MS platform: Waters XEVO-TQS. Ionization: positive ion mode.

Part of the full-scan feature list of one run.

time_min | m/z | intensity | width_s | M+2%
8.75 | 534.733 | 6.6e6 | 57 | -
8.81 | 150.317 | 2.5e7 | 108 | -
8.81 | 149.804 | 2.5e7 | 104 | -
8.81 | 578.068 | 2.3e7 | 297 | -
8.81 | 578.196 | 2.1e7 | 310 | -
8.81 | 118.369 | 2.0e7 | 215 | -
8.81 | 709.733 | 1.2e7 | 440 | -
8.81 | 584.149 | 9.3e6 | 101 | -
8.81 | 540.238 | 9.0e6 | 146 | -
8.81 | 579.028 | 8.0e6 | 79 | -
8.81 | 578.836 | 7.8e6 | 123 | -
8.81 | 578.964 | 7.6e6 | 66 | -
8.81 | 579.284 | 7.5e6 | 73 | -
8.81 | 578.772 | 7.4e6 | 54 | -
8.81 | 666.912 | 7.2e6 | 51 | -
8.81 | 534.797 | 7.1e6 | 22 | -
8.81 | 711.078 | 7.1e6 | 25 | -
8.81 | 358.185 | 7.0e6 | 25 | -
8.81 | 535.373 | 6.7e6 | 16 | -
8.86 | 150.381 | 2.0e7 | 114 | -
8.86 | 665.952 | 1.6e7 | 294 | -
8.86 | 710.118 | 1.5e7 | 570 | -
8.86 | 622.618 | 1.3e7 | 323 | -
8.86 | 798.191 | 1.2e7 | 266 | -
8.86 | 754.538 | 1.0e7 | 253 | -
8.86 | 607.960 | 7.5e6 | 95 | -
8.86 | 666.848 | 7.2e6 | 104 | -
8.86 | 623.194 | 7.0e6 | 41 | -
8.86 | 535.181 | 6.7e6 | 41 | -
8.91 | 149.932 | 2.3e7 | 127 | -
8.91 | 577.812 | 1.7e7 | 313 | -
8.91 | 842.419 | 7.7e6 | 51 | -
8.91 | 562.065 | 6.8e6 | 19 | -
8.97 | 149.676 | 1.7e7 | 111 | -
8.97 | 578.452 | 1.7e7 | 323 | -
8.97 | 401.715 | 8.2e6 | 85 | -
8.97 | 540.558 | 7.6e6 | 57 | -
8.97 | 667.360 | 7.3e6 | 28 | -
9.02 | 606.232 | 7.2e6 | 13 | -
9.02 | 666.976 | 6.7e6 | 54 | -
9.18 | 622.682 | 1.2e7 | 209 | -
9.28 | 683.810 | 4.9e7 | 190 | -
9.28 | 683.938 | 4.7e7 | 196 | -
9.28 | 683.874 | 4.6e7 | 190 | -
9.28 | 684.066 | 4.5e7 | 187 | -
9.28 | 684.002 | 4.5e7 | 193 | -
9.28 | 684.130 | 4.2e7 | 180 | -
9.28 | 684.258 | 3.9e7 | 180 | -
9.28 | 683.490 | 3.5e7 | 190 | -
9.28 | 684.771 | 3.5e7 | 171 | -
9.28 | 684.899 | 3.2e7 | 190 | -
9.28 | 684.643 | 3.2e7 | 25 | -
9.28 | 686.179 | 2.6e7 | 25 | -
9.28 | 685.667 | 2.4e7 | 190 | -
9.28 | 686.307 | 1.8e7 | 206 | -
9.28 | 683.362 | 1.7e7 | 168 | -
9.28 | 686.627 | 1.6e7 | 19 | -
9.28 | 686.563 | 1.5e7 | 57 | -
9.28 | 686.371 | 1.5e7 | 228 | -
9.28 | 686.819 | 1.4e7 | 13 | -
9.28 | 686.499 | 1.3e7 | 19 | -
9.28 | 686.947 | 1.3e7 | 19 | -
9.28 | 686.883 | 1.3e7 | 13 | -
9.28 | 686.691 | 1.2e7 | 13 | -
9.28 | 686.755 | 1.2e7 | 13 | -
9.28 | 687.075 | 9.9e6 | 16 | -
9.28 | 488.005 | 9.4e6 | 13 | -
9.28 | 459.903 | 9.1e6 | 28 | -
9.33 | 686.435 | 1.4e7 | 206 | -
9.33 | 610.265 | 8.4e6 | 13 | -
9.39 | 757.675 | 7.8e7 | 19 | -
9.39 | 757.931 | 7.8e7 | 19 | -
9.39 | 758.123 | 7.4e7 | 19 | -
9.39 | 757.739 | 7.4e7 | 19 | -
9.39 | 757.803 | 7.3e7 | 19 | -
9.39 | 757.995 | 7.3e7 | 19 | -
9.39 | 757.867 | 7.2e7 | 19 | -
9.39 | 758.059 | 7.0e7 | 19 | -
9.39 | 757.611 | 6.7e7 | 19 | -
9.39 | 758.187 | 6.6e7 | 19 | -
9.39 | 758.379 | 6.1e7 | 19 | -
9.39 | 758.443 | 6.1e7 | 19 | -
9.39 | 758.251 | 6.1e7 | 19 | -
9.39 | 758.315 | 5.9e7 | 19 | -
9.39 | 757.483 | 5.9e7 | 19 | -
9.39 | 758.955 | 5.9e7 | 19 | -
9.39 | 758.507 | 5.9e7 | 19 | -
9.39 | 758.891 | 5.8e7 | 19 | -
9.39 | 759.019 | 5.7e7 | 19 | -
9.39 | 758.763 | 5.6e7 | 19 | -
9.39 | 758.699 | 5.6e7 | 19 | -
9.39 | 757.547 | 5.5e7 | 19 | -
9.39 | 758.827 | 5.5e7 | 19 | -
9.39 | 759.083 | 5.5e7 | 19 | -
9.39 | 758.571 | 5.4e7 | 19 | -
9.39 | 758.635 | 5.3e7 | 19 | -
9.39 | 759.147 | 5.2e7 | 19 | -
9.39 | 759.531 | 5.2e7 | 19 | -
9.39 | 759.339 | 5.1e7 | 19 | -
9.39 | 759.467 | 5.0e7 | 19 | -
